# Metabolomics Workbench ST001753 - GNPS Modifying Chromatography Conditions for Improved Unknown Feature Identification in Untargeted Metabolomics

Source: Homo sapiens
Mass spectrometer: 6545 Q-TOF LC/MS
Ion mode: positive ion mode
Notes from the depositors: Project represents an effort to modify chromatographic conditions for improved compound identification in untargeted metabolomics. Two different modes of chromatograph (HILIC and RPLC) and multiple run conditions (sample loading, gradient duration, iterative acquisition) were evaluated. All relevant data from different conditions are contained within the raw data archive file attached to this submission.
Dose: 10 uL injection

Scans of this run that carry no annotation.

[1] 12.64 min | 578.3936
peaks = [(104.1075, 207), (184.0716, 186), (337.2680, 10), (502.3293, 80), (520.3395, 999), (521.3404, 209), (578.4021, 12)]

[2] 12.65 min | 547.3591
peaks = [(101.0602, 39), (104.1073, 839), (105.1106, 82), (151.1482, 33), (184.0731, 642), (185.0765, 132), (186.0739, 81), (351.1798, 40), (529.3432, 85), (547.3559, 999)]

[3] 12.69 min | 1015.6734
peaks = [(86.0985, 10), (104.1055, 54), (184.0732, 38), (496.3409, 104), (502.3196, 13), (520.3385, 130), (521.3386, 21), (599.4360, 18), (623.4388, 11), (1015.6711, 999)]

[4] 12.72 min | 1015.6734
peaks = [(104.1071, 39), (184.0723, 24), (478.3236, 11), (496.3379, 132), (520.3378, 88), (521.3441, 5), (559.2395, 5), (599.4300, 12), (623.4434, 12), (1015.6700, 999)]

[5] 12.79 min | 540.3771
peaks = [(104.1068, 310), (105.1105, 13), (184.0725, 297), (327.2024, 19), (478.3276, 97), (496.3390, 999), (497.3412, 142)]

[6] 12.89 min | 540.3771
peaks = [(86.0971, 24), (104.1072, 200), (105.1088, 27), (133.0846, 53), (184.0728, 232), (327.2020, 27), (478.3313, 53), (496.3392, 999), (497.3404, 148), (522.3380, 34)]

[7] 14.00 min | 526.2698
peaks = [(44.0502, 99), (199.1098, 96), (205.1203, 224), (217.1169, 98), (245.1544, 113), (287.1989, 999), (288.1995, 152), (327.2049, 198), (463.2298, 735), (464.2325, 96)]

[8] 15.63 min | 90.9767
peaks = [(46.9872, 671), (65.0384, 999), (65.0559, 133)]

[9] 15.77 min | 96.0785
peaks = [(41.8242, 83), (42.6259, 194), (80.0497, 999), (80.0879, 36)]

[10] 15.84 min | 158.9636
peaks = [(44.0221, 109), (46.9875, 236), (90.9772, 999), (91.0158, 19), (95.0502, 198)]

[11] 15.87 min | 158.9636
peaks = [(46.9873, 863), (90.9770, 999), (91.0161, 27), (132.0497, 275)]

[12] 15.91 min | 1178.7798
peaks = [(226.9509, 211), (702.8602, 411), (770.8549, 363), (838.8325, 211), (906.8249, 999), (974.8105, 213), (1008.7938, 156), (1042.7976, 265), (1043.2976, 159), (1110.7792, 234)]

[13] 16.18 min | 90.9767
peaks = [(46.9867, 504), (65.0383, 999), (65.0732, 35)]

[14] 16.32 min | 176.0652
peaks = [(43.0540, 702), (102.0891, 999), (117.0569, 294), (176.0654, 173)]

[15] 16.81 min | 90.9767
peaks = [(62.9294, 999), (62.9496, 124), (65.0383, 429)]

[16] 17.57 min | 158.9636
peaks = [(46.9870, 999), (90.9737, 495), (112.1119, 784), (112.1531, 39)]

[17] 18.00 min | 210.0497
peaks = [(56.0486, 51), (123.0981, 720), (131.0708, 529), (210.0488, 999)]

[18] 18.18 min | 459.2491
peaks = [(45.0452, 999), (60.0517, 84), (80.0237, 116), (119.0831, 125), (123.0396, 58), (260.1195, 66), (271.1108, 39), (397.1760, 56), (415.2126, 105), (427.2225, 81)]

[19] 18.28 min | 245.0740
peaks = [(155.0801, 291), (155.1167, 32), (163.0944, 258), (163.1222, 15), (186.1159, 44), (245.0710, 999)]

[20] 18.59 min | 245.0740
peaks = [(57.0689, 207), (143.0261, 69), (176.0395, 53), (181.0971, 72), (228.1936, 158), (245.0748, 999)]

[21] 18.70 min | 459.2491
peaks = [(45.0448, 999), (104.0642, 48), (119.0868, 106), (135.0789, 94), (136.0816, 65), (147.0652, 68), (197.0787, 36), (295.1146, 39), (316.1768, 53), (413.9019, 56)]

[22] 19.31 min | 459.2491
peaks = [(45.0452, 999), (80.0211, 82), (119.0857, 307), (135.0817, 91), (153.0497, 68), (249.0547, 83), (283.1658, 101), (293.1251, 62), (399.2164, 74), (402.0503, 124)]

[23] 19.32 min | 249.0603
peaks = [(67.0539, 268), (136.1099, 104), (137.0166, 122), (165.1129, 159), (191.0613, 47), (207.1242, 347), (207.1681, 37), (208.7943, 23), (232.1396, 34), (249.0604, 999)]

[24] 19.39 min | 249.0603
peaks = [(62.9814, 240), (69.0318, 109), (118.9934, 127), (125.0601, 176), (136.1055, 70), (249.0591, 999)]

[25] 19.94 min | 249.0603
peaks = [(64.0143, 150), (69.0681, 477), (85.0293, 263), (102.0892, 436), (114.0894, 865), (207.1189, 621), (221.1875, 613), (221.2483, 19), (249.0582, 999)]

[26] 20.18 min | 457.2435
peaks = [(45.0459, 999), (59.0590, 279), (73.0262, 196), (227.1976, 112), (250.0672, 225), (270.1337, 219), (325.1567, 206), (365.8152, 62), (372.0709, 128), (430.1589, 55)]

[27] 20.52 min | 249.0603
peaks = [(71.0484, 141), (109.0755, 97), (135.0769, 101), (146.0567, 168), (161.0975, 241), (165.1146, 74), (166.0940, 115), (175.1072, 106), (222.1770, 110), (249.0590, 999)]

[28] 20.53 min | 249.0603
peaks = [(62.9805, 15), (118.9965, 243), (203.0758, 68), (203.1744, 48), (230.0598, 92), (249.0597, 999)]

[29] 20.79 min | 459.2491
peaks = [(45.0452, 999), (95.0475, 42), (119.0875, 153), (137.0533, 85), (166.0953, 67), (179.0663, 47), (195.0964, 32), (225.0465, 42), (271.1142, 39), (311.1465, 51)]

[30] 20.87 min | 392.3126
peaks = [(40.9618, 259), (71.0852, 116), (81.0203, 123), (130.0575, 123), (208.1021, 130), (250.1771, 223), (262.1827, 380), (276.1910, 164), (335.2949, 261), (392.3131, 999)]

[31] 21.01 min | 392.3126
peaks = [(46.0486, 187), (81.0178, 203), (122.0587, 156), (136.0735, 230), (164.1016, 132), (236.1592, 169), (262.1797, 391), (334.1617, 116), (376.3003, 121), (392.3092, 999)]

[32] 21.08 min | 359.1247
peaks = [(71.0833, 21), (121.0646, 56), (165.0469, 44), (177.0896, 96), (206.8942, 42), (255.1208, 23), (262.7715, 39), (341.1093, 38), (341.1446, 34), (359.1227, 999)]

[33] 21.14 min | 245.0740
peaks = [(75.0572, 428), (167.1171, 342), (172.0392, 854), (173.0789, 999), (173.1175, 80), (184.1411, 399), (200.1272, 473), (202.0700, 234), (245.0707, 789)]

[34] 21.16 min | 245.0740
peaks = [(142.0444, 495), (143.0310, 675), (143.0823, 605), (199.1260, 999), (215.1420, 227), (245.0772, 644)]

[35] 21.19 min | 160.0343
peaks = [(58.0657, 999), (60.0805, 561), (86.0384, 873), (133.0832, 484)]

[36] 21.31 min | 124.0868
peaks = [(42.0342, 786), (42.0595, 15), (43.0286, 10), (56.0121, 30), (67.0526, 47), (82.0650, 69), (83.0603, 999), (107.0598, 95), (124.0853, 669)]

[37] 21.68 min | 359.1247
peaks = [(123.0812, 65), (177.0879, 27), (181.0779, 44), (222.0746, 48), (225.1094, 30), (239.0973, 41), (240.0999, 35), (341.1091, 51), (341.3582, 32), (359.1232, 999)]

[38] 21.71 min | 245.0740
peaks = [(108.0862, 397), (112.0844, 54), (125.0285, 457), (125.0798, 16), (146.1059, 190), (187.1568, 61), (245.0723, 999)]

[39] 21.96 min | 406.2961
peaks = [(45.0435, 597), (100.1121, 270), (178.1163, 251), (250.1733, 218), (256.0950, 379), (259.1678, 406), (294.1645, 264), (307.1839, 403), (362.1539, 299), (406.2998, 999)]

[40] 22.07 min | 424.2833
peaks = [(45.0435, 404), (89.0583, 826), (96.9934, 886), (110.1021, 435), (133.0867, 999), (137.0959, 496), (160.0333, 794), (222.1448, 535), (337.2015, 542), (350.2117, 509)]

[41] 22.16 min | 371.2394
peaks = [(45.0453, 35), (60.0572, 56), (89.0600, 225), (123.0808, 38), (155.1425, 95), (170.1650, 35), (227.1689, 38), (266.9981, 28), (307.1488, 112), (371.2393, 999)]

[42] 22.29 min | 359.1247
peaks = [(45.0456, 20), (106.0833, 39), (141.9976, 17), (177.0890, 105), (197.0739, 42), (222.0731, 44), (239.1036, 26), (340.3477, 18), (342.2400, 21), (359.1245, 999)]

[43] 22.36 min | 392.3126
peaks = [(40.9614, 336), (46.0423, 442), (94.0254, 272), (165.1139, 350), (178.1187, 296), (262.1793, 685), (276.1034, 313), (276.1892, 196), (358.1076, 173), (392.3145, 999)]

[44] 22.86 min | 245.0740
peaks = [(114.0533, 75), (125.0333, 105), (143.0311, 38), (158.0794, 136), (158.1109, 19), (200.0228, 25), (225.0533, 79), (245.0717, 999)]

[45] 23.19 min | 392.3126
peaks = [(90.0603, 66), (192.1346, 84), (233.1852, 54), (261.1671, 147), (262.1781, 227), (264.1847, 50), (276.1934, 90), (290.2001, 53), (346.2652, 59), (392.3109, 999)]

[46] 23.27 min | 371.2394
peaks = [(45.0448, 106), (77.0812, 27), (85.0653, 58), (89.0572, 77), (116.0349, 70), (117.0685, 66), (196.0240, 38), (223.0923, 44), (236.8593, 48), (371.2394, 999)]

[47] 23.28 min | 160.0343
peaks = [(72.0785, 999), (72.1097, 28), (158.0605, 212)]

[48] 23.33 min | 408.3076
peaks = [(60.0430, 256), (81.0183, 982), (94.0255, 513), (109.0480, 227), (133.0858, 435), (158.1034, 317), (221.1754, 398), (250.1753, 999), (266.1693, 345), (292.1830, 222)]

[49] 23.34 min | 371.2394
peaks = [(73.0458, 48), (89.0598, 142), (139.0734, 111), (176.0085, 51), (177.0132, 66), (196.0306, 45), (291.1977, 54), (326.3017, 88), (352.0479, 68), (371.2401, 999)]

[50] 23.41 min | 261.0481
peaks = [(73.0370, 520), (197.0540, 880), (215.1102, 999)]

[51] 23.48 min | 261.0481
peaks = [(155.0654, 999), (261.0465, 732)]

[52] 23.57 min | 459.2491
peaks = [(45.0455, 999), (100.1100, 81), (119.0875, 324), (135.0807, 65), (147.0646, 74), (183.0619, 47), (227.1194, 26), (312.1499, 69), (329.1566, 35), (385.1853, 28)]

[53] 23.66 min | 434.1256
peaks = [(112.0468, 14), (114.1280, 14), (116.0714, 27), (160.0340, 999), (161.0383, 48), (265.0431, 18), (286.1325, 12), (297.0778, 184), (299.0760, 21), (434.1250, 104)]

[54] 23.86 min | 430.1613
peaks = [(45.0455, 995), (89.0600, 46), (125.0192, 53), (185.1519, 19), (216.1226, 44), (290.1918, 26), (295.0710, 19), (412.1541, 37), (413.1235, 22), (430.1592, 999)]

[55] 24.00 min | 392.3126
peaks = [(81.0181, 106), (89.0617, 19), (94.0266, 96), (150.0883, 180), (206.1501, 90), (237.1687, 69), (250.1770, 26), (262.1797, 134), (375.1885, 25), (392.3102, 999)]

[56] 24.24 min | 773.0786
peaks = [(184.0734, 20), (273.0163, 34), (384.2735, 16), (398.0326, 305), (399.0371, 36), (523.0460, 999), (524.0491, 86), (626.9565, 19), (648.0596, 65), (773.0720, 108)]

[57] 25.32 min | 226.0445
peaks = [(81.0686, 610), (95.0855, 828), (97.0639, 999), (107.0835, 851), (111.0790, 474), (119.0486, 774), (121.0994, 739), (125.0936, 836), (181.1107, 933), (226.0450, 579)]

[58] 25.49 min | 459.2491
peaks = [(45.0452, 999), (69.0322, 93), (119.0872, 328), (120.0892, 96), (135.0777, 84), (171.0942, 41), (211.1327, 90), (226.1745, 80), (282.1413, 47), (367.7962, 82)]

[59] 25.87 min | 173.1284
peaks = [(56.0491, 240), (58.0650, 999), (70.0640, 340), (84.0817, 520), (91.0466, 183), (98.0972, 177), (112.0985, 421), (127.1227, 696), (130.0862, 142), (173.1250, 637)]

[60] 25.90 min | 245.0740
peaks = [(125.0275, 291), (143.0327, 892), (202.1204, 881), (202.1729, 62), (215.0456, 383), (245.0743, 999)]
